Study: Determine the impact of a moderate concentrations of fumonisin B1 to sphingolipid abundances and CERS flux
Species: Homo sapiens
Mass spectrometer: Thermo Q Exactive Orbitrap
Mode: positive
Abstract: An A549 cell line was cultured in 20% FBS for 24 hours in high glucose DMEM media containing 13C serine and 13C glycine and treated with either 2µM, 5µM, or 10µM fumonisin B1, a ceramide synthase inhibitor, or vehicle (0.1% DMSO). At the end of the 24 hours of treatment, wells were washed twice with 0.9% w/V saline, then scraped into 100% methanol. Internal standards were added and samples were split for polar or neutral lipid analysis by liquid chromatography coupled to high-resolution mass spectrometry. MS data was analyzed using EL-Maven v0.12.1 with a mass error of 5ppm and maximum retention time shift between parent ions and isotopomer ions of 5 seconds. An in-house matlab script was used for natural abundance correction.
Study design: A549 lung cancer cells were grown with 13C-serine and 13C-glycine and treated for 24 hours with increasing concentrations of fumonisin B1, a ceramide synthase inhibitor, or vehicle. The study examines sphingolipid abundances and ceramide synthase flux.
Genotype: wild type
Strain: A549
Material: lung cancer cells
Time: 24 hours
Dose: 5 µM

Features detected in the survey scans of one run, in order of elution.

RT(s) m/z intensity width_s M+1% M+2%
797 1656.377 2.0e5 5 116 -
797 908.633 1.9e5 5 - -
797 618.619 1.7e5 3 - -
797 649.519 1.6e5 20 - -
797 619.622 1.6e5 5 - -
797 1281.098 1.6e5 4 - -
798 903.743 4.9e5 23 67 -
798 858.715 2.1e5 8 - -
798 866.648 3.8e5 6 60 -
798 736.755 2.8e5 7 56 -
798 1237.343 2.2e5 5 - -
798 872.616 1.7e5 5 79 -
798 659.502 1.6e5 7 - -
799 804.650 1.5e5 9 - -
799 643.528 1.6e6 8 42 -
799 850.634 9.8e5 6 61 92
799 784.624 2.7e5 5 - -
799 874.622 1.9e5 5 - -
799 838.235 1.6e5 4 - -
800 849.683 6.7e5 8 - -
800 645.546 6.2e5 5 43 -
800 836.698 2.4e5 5 43 -
800 662.573 1.8e6 5 45 11
800 667.528 9.6e5 5 44 -
800 998.819 8.9e5 19 70 -
800 856.716 5.9e5 5 68 -
800 627.535 4.5e5 9 47 -
800 854.709 4.1e5 6 84 -
800 808.623 3.6e5 11 60 -
800 859.719 3.3e5 8 - -
800 827.638 2.6e5 11 - -
800 793.714 2.2e5 14 - -
800 741.711 2.1e5 9 62 -
800 905.697 1.7e5 7 78 -
800 960.803 1.6e5 18 - -
801 876.691 3.9e5 6 49 77
801 1442.405 3.9e5 5 120 -
801 616.604 3.4e5 5 48 51
801 341.305 3.2e5 10 - -
801 838.706 2.7e5 5 - -
